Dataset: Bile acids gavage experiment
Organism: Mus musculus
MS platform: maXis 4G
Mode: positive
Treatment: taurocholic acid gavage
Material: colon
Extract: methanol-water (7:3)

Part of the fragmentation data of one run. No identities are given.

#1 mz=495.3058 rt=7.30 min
(184.0728, 1000)|(155.0129, 726)|(98.9876, 421)|(104.1105, 119)|(313.2698, 89)|(86.1010, 76)|(185.0747, 75)|(95.0902, 74)|(173.0204, 68)|(495.3051, 67)|(125.0028, 61)|(493.3245, 48)|(116.0724, 47)|(258.1122, 47)|(139.1172, 42)|(424.2372, 41)|(178.1290, 39)|(191.0012, 39)

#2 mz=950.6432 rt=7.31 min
(546.3499, 1000)|(547.3558, 402)|(487.2786, 153)|(104.1123, 147)|(524.3666, 81)|(548.3502, 62)|(488.2792, 53)|(548.2913, 47)|(550.3759, 31)

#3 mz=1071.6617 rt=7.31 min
(546.3544, 1000)|(550.3834, 345)|(548.2939, 225)|(547.3515, 183)|(524.3699, 151)|(548.3645, 109)|(104.1085, 96)|(525.3640, 94)|(551.3909, 87)|(184.0744, 62)|(549.2984, 55)|(301.1582, 53)|(572.3651, 49)|(550.3321, 49)|(546.3010, 43)|(303.1683, 41)|(591.3262, 39)|(342.3012, 39)

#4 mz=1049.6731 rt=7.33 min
(524.3698, 1000)|(526.3105, 403)|(525.3741, 325)|(341.3035, 294)|(546.3533, 124)|(104.1095, 91)|(106.0549, 84)|(572.3704, 76)|(526.3698, 68)|(1047.7284, 66)|(527.3135, 52)|(508.2956, 51)|(547.3530, 40)|(184.0727, 40)|(551.3841, 39)|(342.2966, 37)|(550.3909, 34)|(421.2593, 31)

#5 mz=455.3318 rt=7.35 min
(455.3301, 1000)|(115.0401, 259)|(139.0748, 54)|(134.1045, 42)|(287.1143, 38)|(363.2913, 37)|(191.1124, 33)|(324.1089, 33)|(137.0972, 33)|(273.0740, 33)|(135.0902, 32)|(221.1077, 31)|(135.1196, 31)|(267.1188, 30)|(355.9632, 30)|(211.0986, 29)|(383.2731, 29)

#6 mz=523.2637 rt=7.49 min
(184.0746, 1000)|(104.1112, 238)|(341.3024, 195)|(185.0761, 77)|(125.0029, 73)|(155.0122, 52)|(86.1010, 39)|(354.2994, 34)|(173.0204, 32)

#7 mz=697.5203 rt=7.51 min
(697.5192, 1000)|(346.2713, 151)|(375.2484, 67)|(347.2679, 36)|(147.1024, 34)|(346.2335, 26)|(169.0267, 24)|(191.1028, 23)|(345.2357, 22)|(278.2261, 19)|(291.1979, 18)|(376.2464, 17)|(195.1012, 17)|(561.3670, 16)|(255.1244, 16)|(191.1328, 15)|(119.0741, 15)|(355.1862, 15)

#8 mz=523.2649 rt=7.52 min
(184.0744, 1000)|(341.3001, 212)|(104.1110, 189)|(185.0773, 74)|(155.0137, 73)|(125.0024, 50)|(98.9885, 48)|(354.2984, 42)|(523.2607, 33)

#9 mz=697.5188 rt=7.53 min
(697.5198, 1000)|(184.0734, 20)|(346.2690, 20)|(169.0275, 18)|(375.2474, 11)|(281.2409, 10)|(351.2442, 8)|(209.1532, 7)|(331.2783, 7)|(135.0039, 7)|(367.2669, 6)|(223.0955, 6)|(174.1314, 6)|(204.1045, 6)|(330.2647, 6)|(369.1934, 6)|(155.0140, 6)|(280.2363, 6)

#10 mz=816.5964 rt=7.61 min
(184.0741, 1000)|(355.2618, 564)|(356.2672, 308)|(351.2474, 288)|(373.2728, 245)|(727.5226, 143)|(353.2474, 114)|(745.5389, 106)|(746.5381, 88)|(374.2639, 79)|(709.5168, 75)|(816.5945, 53)|(628.5422, 50)|(763.5521, 50)|(747.5606, 49)|(627.5441, 48)|(782.5486, 48)|(185.0779, 47)

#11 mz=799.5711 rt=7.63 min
(355.2603, 1000)|(184.0731, 627)|(356.2626, 152)|(357.2669, 152)|(373.2743, 119)|(727.5306, 114)|(351.2532, 110)|(469.2346, 110)|(337.2585, 102)|(395.1667, 69)|(469.3197, 69)|(245.1512, 67)|(473.3022, 67)|(352.2493, 64)|(137.0659, 61)|(353.2446, 57)|(709.5413, 57)|(227.1377, 56)

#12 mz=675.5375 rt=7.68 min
(279.2316, 1000)|(351.2491, 349)|(297.2428, 231)|(261.2237, 226)|(280.2336, 169)|(243.2103, 159)|(329.2645, 118)|(291.2190, 101)|(137.1350, 93)|(209.1498, 93)|(325.1914, 90)|(244.2192, 87)|(125.1294, 81)|(135.0096, 81)|(305.2004, 81)|(217.1219, 80)|(351.2150, 74)|(349.2307, 70)

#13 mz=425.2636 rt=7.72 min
(425.2624, 1000)|(85.0327, 221)|(113.0030, 76)|(131.0852, 72)|(133.1057, 65)|(199.1567, 65)|(223.1485, 57)|(196.1251, 40)|(169.0995, 39)|(109.1091, 38)|(149.0151, 38)|(205.1950, 38)|(151.1146, 38)|(144.1004, 37)|(117.0650, 37)|(147.1185, 37)|(139.0179, 36)|(165.0892, 36)

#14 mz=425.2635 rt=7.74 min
(425.2629, 1000)|(85.0354, 227)|(113.0023, 179)|(121.1092, 84)|(313.2673, 81)|(107.0868, 80)|(198.1441, 68)|(105.0741, 67)|(365.1861, 54)|(123.0464, 51)|(265.2498, 48)|(119.0902, 45)|(151.0781, 45)|(163.1462, 45)|(133.1011, 43)|(160.1222, 43)|(175.0709, 42)|(249.1906, 42)

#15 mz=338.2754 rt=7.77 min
(95.0906, 1000)|(91.0592, 357)|(109.1036, 325)|(81.0754, 262)|(105.0730, 219)|(133.1060, 185)|(93.0744, 182)|(123.1209, 176)|(119.0901, 150)|(147.1201, 106)|(96.0928, 105)|(77.0474, 102)|(83.0553, 101)|(107.0874, 85)|(79.0595, 84)|(135.1196, 76)|(139.1154, 75)|(97.0692, 63)

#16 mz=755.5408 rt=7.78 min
(401.2645, 1000)|(402.2675, 239)|(377.2646, 151)|(184.0746, 109)|(403.2689, 36)|(378.2690, 34)

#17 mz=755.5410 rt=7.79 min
(401.2641, 1000)|(402.2685, 273)|(377.2648, 137)|(184.0739, 79)

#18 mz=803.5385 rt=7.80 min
(425.2638, 1000)|(426.2664, 298)|(401.2635, 233)|(184.0739, 228)|(402.2672, 85)|(169.0290, 65)|(427.2701, 41)

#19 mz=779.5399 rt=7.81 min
(401.2641, 1000)|(402.2676, 236)|(184.0740, 102)|(403.2704, 34)

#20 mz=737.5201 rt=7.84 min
(378.2681, 1000)|(379.2703, 891)|(377.2624, 521)|(380.2779, 240)|(263.2329, 185)|(411.1998, 168)|(184.0725, 112)|(337.2705, 93)|(245.2268, 76)|(383.2415, 57)|(413.1973, 52)|(264.2404, 49)|(412.2083, 46)|(189.1619, 38)|(385.1969, 36)|(355.2775, 32)

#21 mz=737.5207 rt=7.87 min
(378.2678, 1000)|(379.2709, 852)|(377.2635, 550)|(263.2368, 262)|(380.2737, 262)|(411.2030, 227)|(184.0752, 188)|(337.2722, 135)|(245.2312, 107)|(413.1925, 71)|(409.1989, 65)|(326.3078, 51)|(264.2365, 50)|(381.2479, 49)|(381.2805, 48)|(338.2791, 44)|(357.2389, 36)|(315.0905, 34)

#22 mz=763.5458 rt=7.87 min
(184.0739, 1000)|(169.0273, 926)|(113.0024, 184)|(187.0379, 146)|(409.2702, 141)|(185.0773, 89)|(337.2726, 44)|(335.1650, 35)|(410.2762, 35)|(221.2221, 32)|(170.0287, 31)

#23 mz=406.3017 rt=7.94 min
(113.0036, 1000)|(169.0276, 441)|(159.1190, 368)|(133.1040, 302)|(145.1037, 265)|(119.0884, 261)|(135.1189, 239)|(173.1334, 235)|(313.2491, 222)|(131.0879, 176)|(189.1643, 171)|(95.0898, 153)|(146.1064, 131)|(105.0734, 127)|(143.0858, 124)|(187.1472, 122)|(175.1485, 119)|(107.0883, 117)

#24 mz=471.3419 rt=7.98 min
(471.3404, 1000)|(321.2744, 152)|(173.0619, 69)|(111.0109, 58)|(337.2721, 49)|(82.0815, 48)|(106.0755, 47)|(263.1968, 42)|(194.0591, 40)|(153.0848, 39)|(367.2108, 39)|(121.1022, 36)|(191.1075, 35)|(225.1836, 35)

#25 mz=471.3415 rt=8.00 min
(471.3407, 1000)|(321.2733, 367)|(113.0005, 84)|(167.1496, 68)|(209.0798, 68)|(322.2756, 61)|(109.0667, 58)|(207.0910, 57)|(169.1068, 54)|(120.0875, 52)|(150.0479, 52)|(137.1224, 50)|(173.0978, 49)|(242.1228, 48)|(118.0884, 47)|(83.0907, 45)|(147.0395, 43)|(328.2567, 43)

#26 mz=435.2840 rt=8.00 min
(113.0046, 1000)|(169.0287, 606)|(151.0763, 256)|(152.0768, 185)|(131.0893, 111)|(137.0028, 97)|(143.0887, 93)|(133.0993, 76)|(139.0183, 67)|(88.0794, 63)|(230.1543, 63)|(134.1058, 60)|(111.0872, 59)|(153.0835, 57)|(121.1054, 55)|(288.2469, 55)|(193.0799, 54)|(124.0839, 50)

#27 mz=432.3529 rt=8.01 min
(151.0776, 1000)|(113.0027, 154)|(152.0779, 108)|(191.0073, 101)|(169.0293, 68)|(95.0923, 50)|(119.0870, 41)|(173.0943, 36)|(311.2854, 34)|(337.2652, 33)|(124.1135, 31)

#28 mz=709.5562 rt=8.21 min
(353.2662, 1000)|(379.2809, 825)|(377.2642, 750)|(354.2694, 230)|(380.2828, 203)|(378.2688, 170)|(184.0729, 137)|(381.2855, 39)

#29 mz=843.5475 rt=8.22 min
(169.0294, 1000)|(187.0404, 253)|(184.0756, 178)|(177.1132, 129)|(373.2141, 126)|(133.0861, 115)|(103.0785, 114)|(113.0040, 114)|(354.2714, 108)|(307.2904, 103)|(353.2667, 103)|(297.2783, 100)|(125.0034, 95)|(111.1179, 92)|(170.0362, 89)|(374.2099, 87)|(484.3200, 80)|(171.0285, 77)

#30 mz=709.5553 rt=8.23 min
(353.2642, 1000)|(379.2795, 809)|(380.2838, 191)|(354.2682, 185)|(377.2641, 144)|(184.0752, 40)|(378.2677, 34)

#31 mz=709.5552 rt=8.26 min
(353.2640, 1000)|(379.2807, 713)|(354.2683, 208)|(380.2828, 195)|(184.0751, 73)

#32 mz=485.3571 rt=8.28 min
(485.3572, 1000)|(321.2784, 353)|(313.2668, 121)|(122.1096, 82)|(188.0897, 78)|(483.3027, 72)|(315.1874, 71)|(177.0496, 69)|(221.1572, 69)|(135.1228, 64)|(205.1658, 61)|(399.3247, 60)|(147.1280, 59)|(192.0293, 58)|(97.0705, 53)|(349.2127, 53)|(398.2223, 53)

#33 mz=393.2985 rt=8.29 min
(123.0484, 1000)|(124.0531, 109)|(124.0390, 108)|(113.0034, 103)|(148.0922, 100)|(137.0612, 93)|(109.0696, 79)|(167.0384, 70)|(82.0697, 69)|(111.0464, 68)|(221.1625, 68)|(149.0287, 66)|(361.2634, 62)|(167.0700, 61)|(143.0198, 59)|(158.1161, 57)|(281.1740, 57)|(177.9894, 56)

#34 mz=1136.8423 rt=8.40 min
(780.5504, 1000)|(781.5532, 621)|(782.5623, 189)|(784.5889, 101)|(721.4795, 91)|(184.0753, 52)|(778.5466, 48)|(779.5451, 46)|(785.5882, 45)|(780.4397, 40)|(703.5643, 37)|(425.1300, 34)|(758.5725, 32)

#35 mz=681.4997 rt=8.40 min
(325.2098, 1000)|(326.2144, 151)|(679.5031, 107)|(679.4051, 81)|(379.2793, 75)|(323.1415, 50)|(103.0838, 48)|(541.3424, 42)|(169.0498, 41)|(209.1170, 41)|(375.2350, 37)|(123.0484, 37)|(353.2682, 35)|(237.1109, 32)|(133.0816, 32)|(205.1451, 31)|(175.1357, 30)

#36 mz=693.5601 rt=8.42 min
(337.2696, 1000)|(379.2803, 746)|(338.2740, 252)|(380.2858, 109)|(691.4610, 45)

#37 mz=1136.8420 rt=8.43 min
(780.5536, 1000)|(781.5502, 602)|(782.5563, 251)|(784.5767, 108)|(780.4441, 92)|(184.0743, 90)|(721.4919, 89)|(146.9829, 88)|(725.5228, 84)|(722.4729, 81)|(777.4461, 56)|(705.2980, 51)|(674.2448, 48)|(425.1554, 48)|(621.4114, 43)|(314.1180, 42)|(670.3412, 42)|(781.4298, 42)

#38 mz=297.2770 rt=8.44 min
(107.0914, 1000)|(93.0747, 888)|(95.0901, 740)|(97.0695, 503)|(135.1204, 364)|(91.0578, 343)|(81.0735, 335)|(121.1053, 330)|(109.1036, 329)|(111.0845, 244)|(79.0602, 219)|(97.1052, 197)|(149.1341, 160)|(83.0919, 146)|(77.0399, 130)|(139.1162, 120)|(92.0650, 115)|(105.0753, 113)

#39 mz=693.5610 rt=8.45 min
(337.2691, 1000)|(379.2810, 533)|(338.2732, 203)|(380.2825, 153)|(339.2742, 35)

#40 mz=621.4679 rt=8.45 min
(621.4692, 1000)|(337.2337, 507)|(338.2382, 74)|(540.0083, 64)|(307.2246, 58)|(455.9897, 23)|(309.1316, 21)|(415.9633, 21)|(234.2417, 20)|(337.1591, 20)|(477.9869, 20)|(307.1822, 18)|(107.0903, 17)|(307.1105, 17)|(558.0182, 17)|(138.0590, 17)|(279.1494, 15)|(310.0781, 15)

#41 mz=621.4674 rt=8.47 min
(621.4663, 1000)|(337.2336, 494)|(307.2248, 93)|(338.2361, 53)|(539.9989, 47)|(308.2267, 34)|(307.1942, 30)|(339.2386, 24)|(457.9823, 23)|(337.1727, 23)|(267.1111, 22)|(184.0807, 22)|(277.2829, 21)|(447.2732, 20)|(283.0204, 20)|(331.9442, 19)|(175.0359, 18)|(147.1173, 18)

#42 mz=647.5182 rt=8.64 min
(335.2544, 1000)|(336.2570, 142)|(337.2689, 128)|(191.1523, 37)

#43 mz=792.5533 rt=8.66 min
(184.0746, 1000)|(651.5300, 154)|(185.0763, 127)|(133.0892, 125)|(191.1326, 100)|(177.1125, 76)|(117.0948, 59)|(652.5416, 50)|(89.0656, 45)|(124.9988, 42)|(203.1629, 33)|(159.1406, 30)|(653.5471, 30)

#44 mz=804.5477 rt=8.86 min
(184.0745, 1000)|(146.9841, 782)|(804.5492, 544)|(621.4843, 504)|(745.4763, 394)|(623.4971, 310)|(747.4894, 278)|(622.4875, 255)|(746.4814, 175)|(599.5018, 114)|(749.5073, 93)|(624.5012, 90)|(748.4879, 89)|(601.5162, 87)|(86.1014, 72)|(185.0749, 59)|(625.5120, 52)|(600.5102, 52)

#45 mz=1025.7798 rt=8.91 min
(1025.7837, 1000)|(330.2677, 234)|(279.2315, 173)|(780.5430, 136)|(147.1055, 121)|(191.1245, 86)|(212.1713, 82)|(329.2516, 75)|(177.1202, 71)|(280.2460, 71)|(663.2882, 68)|(244.2200, 65)|(299.2482, 64)|(539.2651, 61)|(608.3796, 61)|(83.0895, 60)|(138.1027, 60)|(233.2328, 60)

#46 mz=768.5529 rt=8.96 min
(184.0737, 1000)|(627.5321, 412)|(341.2992, 216)|(628.5300, 143)|(103.0789, 85)|(191.1283, 85)|(177.1192, 75)|(133.0908, 67)|(327.2278, 60)|(627.4815, 58)|(185.0721, 58)|(147.1053, 56)|(195.0001, 55)|(235.1543, 53)|(89.0668, 53)|(625.5218, 53)|(186.0779, 47)|(293.1933, 43)

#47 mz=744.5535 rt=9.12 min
(184.0741, 1000)|(133.0898, 211)|(177.1137, 196)|(89.0659, 162)|(191.1310, 115)|(147.1067, 104)|(143.1097, 86)|(601.5125, 85)|(117.0934, 84)|(185.0781, 69)|(489.2999, 62)|(603.5193, 62)|(605.5318, 61)|(145.1289, 58)|(103.0787, 57)|(148.1086, 53)|(213.1149, 53)|(235.1542, 52)

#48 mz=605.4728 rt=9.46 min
(605.4710, 1000)|(307.2247, 379)|(308.2261, 193)|(603.4129, 88)|(137.0596, 80)|(322.2441, 78)|(321.2345, 73)|(375.2492, 61)|(277.1386, 59)|(195.0932, 58)|(348.2634, 49)|(142.9403, 46)|(308.1171, 45)|(280.1245, 44)|(151.1203, 43)|(323.1449, 43)|(123.0434, 42)|(123.1149, 41)

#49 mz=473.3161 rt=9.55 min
(361.1916, 1000)|(305.1279, 899)|(249.0681, 370)|(362.1978, 187)|(135.0040, 119)|(417.2579, 111)|(306.1308, 108)|(250.0662, 56)|(173.0378, 40)|(347.1754, 36)|(165.0904, 34)

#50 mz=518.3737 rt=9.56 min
(361.1911, 1000)|(417.2530, 376)|(362.1961, 269)|(305.1288, 250)|(473.3145, 169)|(135.0070, 166)|(249.0731, 124)|(418.2534, 118)|(306.1377, 86)|(419.2629, 61)|(177.0905, 56)|(474.3150, 51)|(105.0773, 48)|(475.3271, 48)|(123.0829, 43)|(291.1121, 41)|(230.0984, 41)|(148.1216, 40)

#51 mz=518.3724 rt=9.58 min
(361.1879, 1000)|(305.1282, 410)|(417.2541, 337)|(362.1949, 311)|(473.3171, 122)|(418.2578, 102)|(249.0715, 99)|(97.0854, 84)|(181.0895, 80)|(306.1307, 80)|(250.0661, 69)|(107.0869, 64)|(269.1175, 57)|(309.1204, 55)|(164.0787, 51)|(176.0656, 51)|(182.1255, 50)

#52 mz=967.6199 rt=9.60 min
(495.3050, 1000)|(496.3055, 241)|(780.5519, 116)|(133.0901, 85)|(143.1102, 71)|(146.9824, 64)|(235.1525, 56)|(213.1072, 53)|(191.1290, 53)|(163.1476, 49)|(215.0939, 48)|(194.1470, 47)|(311.8401, 47)|(965.6776, 47)|(218.9179, 47)|(351.1965, 47)|(622.4490, 47)|(107.0489, 46)

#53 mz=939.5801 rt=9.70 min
(481.2825, 1000)|(482.2837, 419)|(806.5560, 126)|(147.1061, 111)|(377.2036, 78)|(315.1761, 77)|(199.0869, 70)|(133.0892, 65)|(191.1294, 59)|(587.5328, 59)|(804.5350, 58)|(184.1697, 50)|(271.1527, 48)|(819.5662, 48)|(88.0929, 47)|(159.1430, 46)|(419.2617, 46)|(187.1296, 46)

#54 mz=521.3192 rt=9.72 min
(481.2813, 1000)|(482.2876, 245)|(123.0837, 114)|(347.1768, 81)|(251.1196, 67)|(521.3126, 66)|(195.0980, 61)|(339.2113, 61)|(127.1263, 56)|(137.0458, 53)|(184.0705, 51)|(445.3580, 51)|(481.2137, 51)|(179.0702, 50)|(435.1712, 50)|(173.1358, 49)|(219.1350, 48)|(333.1996, 48)

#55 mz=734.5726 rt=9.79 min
(184.0758, 1000)|(554.5098, 784)|(282.2793, 522)|(300.2893, 418)|(555.5241, 340)|(536.5072, 205)|(572.5292, 184)|(185.0739, 168)|(283.2835, 151)|(272.2598, 148)|(264.2702, 134)|(195.0977, 93)|(314.2688, 88)|(573.5253, 88)|(506.4913, 82)|(537.5023, 82)|(732.5492, 75)|(556.5178, 69)

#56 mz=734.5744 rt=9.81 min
(554.5112, 1000)|(184.0738, 835)|(282.2798, 679)|(572.5211, 304)|(573.5314, 255)|(300.2841, 240)|(536.5016, 231)|(555.5148, 196)|(264.2652, 169)|(272.2599, 141)|(283.2837, 139)|(265.2581, 134)|(318.2960, 107)|(556.5287, 80)|(252.2671, 77)|(301.2945, 75)|(191.1278, 70)|(97.0716, 62)

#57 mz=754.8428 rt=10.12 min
(184.0756, 1000)|(133.0883, 112)|(213.1108, 89)|(205.1429, 71)|(359.2148, 58)|(232.9022, 53)|(425.2179, 53)|(117.0934, 53)|(462.2684, 53)|(145.1232, 51)|(321.2285, 51)|(249.1799, 48)|(192.1294, 47)|(175.1304, 46)|(361.2778, 44)|(295.1523, 44)|(157.1267, 41)|(166.1034, 41)

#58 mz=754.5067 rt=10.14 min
(184.0733, 1000)|(133.0885, 163)|(147.1042, 93)|(178.1128, 90)|(117.0923, 84)|(89.0631, 83)|(478.3019, 80)|(263.1695, 79)|(249.1663, 76)|(314.9989, 75)|(389.3043, 73)|(295.1577, 71)|(252.1632, 70)|(215.1643, 69)|(127.0880, 68)|(462.2584, 68)|(191.1274, 65)|(201.1264, 64)

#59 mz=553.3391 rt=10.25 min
(550.6231, 1000)|(497.2762, 606)|(551.6332, 565)|(142.9400, 325)|(498.2820, 270)|(441.2106, 216)|(499.2806, 155)|(298.3449, 139)|(550.5770, 108)|(442.2113, 95)|(177.0876, 86)|(137.0622, 74)|(205.0845, 68)|(144.9313, 59)|(459.2186, 59)|(176.0657, 56)|(551.6906, 55)|(189.1606, 53)

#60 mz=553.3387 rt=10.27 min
(497.2783, 1000)|(550.6265, 778)|(551.6251, 767)|(498.2817, 345)|(441.2084, 202)|(142.9397, 143)|(298.3395, 111)|(193.0831, 100)|(497.2081, 91)|(237.1123, 87)|(296.3292, 83)|(90.9842, 71)|(442.2203, 71)|(499.2622, 71)|(465.2757, 70)|(277.1396, 66)|(179.1039, 64)|(385.1479, 60)

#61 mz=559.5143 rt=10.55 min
(559.5121, 1000)|(135.0061, 97)|(175.0404, 91)|(557.4576, 58)|(181.0771, 53)|(269.1339, 53)|(149.0193, 53)|(221.1351, 46)|(239.0693, 44)|(163.0531, 41)|(357.1242, 39)|(277.2169, 38)|(141.0987, 37)|(263.1700, 36)|(312.1500, 36)|(131.0760, 35)|(475.3740, 35)|(90.9804, 35)

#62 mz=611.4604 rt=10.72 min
(611.4628, 1000)|(270.9745, 246)|(283.2639, 176)|(135.0045, 125)|(307.1638, 103)|(137.0615, 93)|(200.9544, 91)|(123.0470, 83)|(237.1068, 72)|(197.0756, 69)|(479.2598, 69)|(255.2376, 68)|(181.0852, 65)|(183.0646, 64)|(263.1367, 63)|(175.0356, 61)|(210.0797, 58)|(294.1039, 58)

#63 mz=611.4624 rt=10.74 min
(611.4672, 1000)|(123.0455, 104)|(270.9768, 101)|(135.0048, 81)|(283.2621, 78)|(125.0287, 63)|(164.0858, 58)|(226.9527, 49)|(367.1584, 48)|(267.1220, 48)|(200.9564, 47)|(255.2316, 45)|(202.9985, 42)|(586.3436, 42)|(195.0593, 41)|(311.2943, 41)|(207.0572, 39)|(569.2399, 39)

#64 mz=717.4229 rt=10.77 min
(497.2812, 1000)|(498.2815, 355)|(717.4276, 199)|(194.1660, 125)|(164.9258, 95)|(221.1528, 84)|(447.2633, 79)|(87.0508, 76)|(244.1708, 74)|(213.1123, 70)|(132.1122, 69)|(445.3943, 68)|(89.0652, 64)|(137.0911, 64)|(152.1169, 63)|(419.1616, 63)|(147.0998, 63)|(193.1607, 63)

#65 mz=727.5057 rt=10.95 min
(659.5133, 1000)|(685.4309, 484)|(661.4867, 372)|(660.5205, 324)|(686.4212, 216)|(209.0769, 146)|(662.4880, 104)|(181.0789, 101)|(226.9504, 95)|(589.4764, 95)|(244.1751, 82)|(146.9828, 81)|(123.0442, 78)|(687.4240, 78)|(135.0059, 69)|(351.1779, 62)|(686.4818, 62)|(590.4817, 61)

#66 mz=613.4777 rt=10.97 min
(613.4819, 1000)|(135.0109, 98)|(181.0858, 98)|(283.2695, 82)|(245.2208, 71)|(239.0901, 62)|(153.0548, 58)|(237.1103, 54)|(109.1066, 53)|(177.1190, 49)|(123.0462, 45)|(270.9777, 45)|(611.5895, 43)|(295.1430, 42)|(279.1548, 40)|(438.2830, 39)|(246.2308, 38)|(249.1427, 37)

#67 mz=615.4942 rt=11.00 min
(615.4907, 1000)|(613.4791, 742)|(135.0039, 33)|(202.9924, 27)|(324.2039, 27)|(333.2361, 26)|(613.3811, 22)

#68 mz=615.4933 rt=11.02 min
(615.4960, 1000)|(613.4796, 196)|(123.0437, 18)|(371.1960, 15)|(295.1456, 14)|(138.0700, 14)|(358.1281, 11)|(253.1424, 11)|(178.0811, 11)|(135.0043, 10)|(137.0628, 10)|(309.1278, 10)|(353.0237, 10)|(285.2756, 10)|(235.1247, 10)|(347.1769, 10)|(197.0268, 9)|(261.1197, 9)

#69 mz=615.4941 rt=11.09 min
(615.4969, 1000)|(315.0471, 119)|(613.4913, 112)|(195.1003, 79)|(133.0952, 73)|(191.0280, 70)|(556.5190, 68)|(597.4896, 66)|(253.1066, 57)|(341.1503, 57)|(155.0739, 55)|(197.0842, 55)|(326.1728, 54)|(173.1242, 53)|(173.0528, 53)|(295.1482, 52)|(479.3416, 51)|(231.0629, 50)

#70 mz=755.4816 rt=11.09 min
(687.4999, 1000)|(184.0750, 730)|(688.5021, 564)|(689.5111, 174)|(690.5095, 91)|(186.1248, 78)|(179.1060, 77)|(687.3942, 76)|(169.0902, 61)|(616.5234, 61)|(348.9646, 60)|(157.1216, 59)|(291.1920, 56)|(177.0877, 55)|(203.1632, 55)|(305.2325, 55)|(193.1203, 54)|(216.9265, 54)

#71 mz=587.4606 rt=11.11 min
(587.4626, 1000)|(135.0031, 94)|(222.1177, 49)|(585.4671, 43)|(281.1349, 39)|(195.0996, 35)|(279.1185, 35)|(102.0658, 34)|(87.0743, 33)|(238.9476, 33)|(230.1354, 31)|(153.0487, 30)|(113.0627, 30)|(82.9477, 29)|(217.1051, 29)|(141.1231, 29)|(181.0807, 29)|(476.3527, 29)

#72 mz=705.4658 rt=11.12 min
(637.4756, 1000)|(638.4790, 364)|(226.9498, 107)|(184.0735, 96)|(639.4949, 94)|(193.1214, 64)|(177.1124, 64)|(181.0857, 63)|(702.5652, 62)|(389.2429, 61)|(463.2848, 53)|(291.1496, 51)|(121.1055, 48)|(635.4457, 48)|(95.0955, 44)|(269.1379, 44)|(361.0347, 42)|(495.2665, 42)

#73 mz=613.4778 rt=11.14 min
(613.4815, 1000)|(283.2577, 109)|(135.0018, 107)|(611.4693, 81)|(265.1113, 79)|(181.0838, 77)|(237.1124, 66)|(195.1019, 63)|(381.1896, 62)|(245.2323, 53)|(611.5195, 51)|(135.0889, 50)|(333.2347, 49)|(335.2704, 49)|(389.3123, 48)|(273.0730, 45)|(301.2069, 45)|(267.1293, 44)

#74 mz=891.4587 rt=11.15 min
(226.9498, 1000)|(158.9654, 524)|(687.4966, 111)|(177.1175, 73)|(375.2742, 55)|(90.9817, 54)|(506.3236, 50)|(89.0606, 48)|(159.0570, 47)|(323.1615, 47)|(383.1947, 45)|(279.1179, 43)|(273.0284, 41)|(212.1038, 41)|(290.1127, 41)|(216.8820, 39)|(296.1228, 39)|(205.1419, 38)
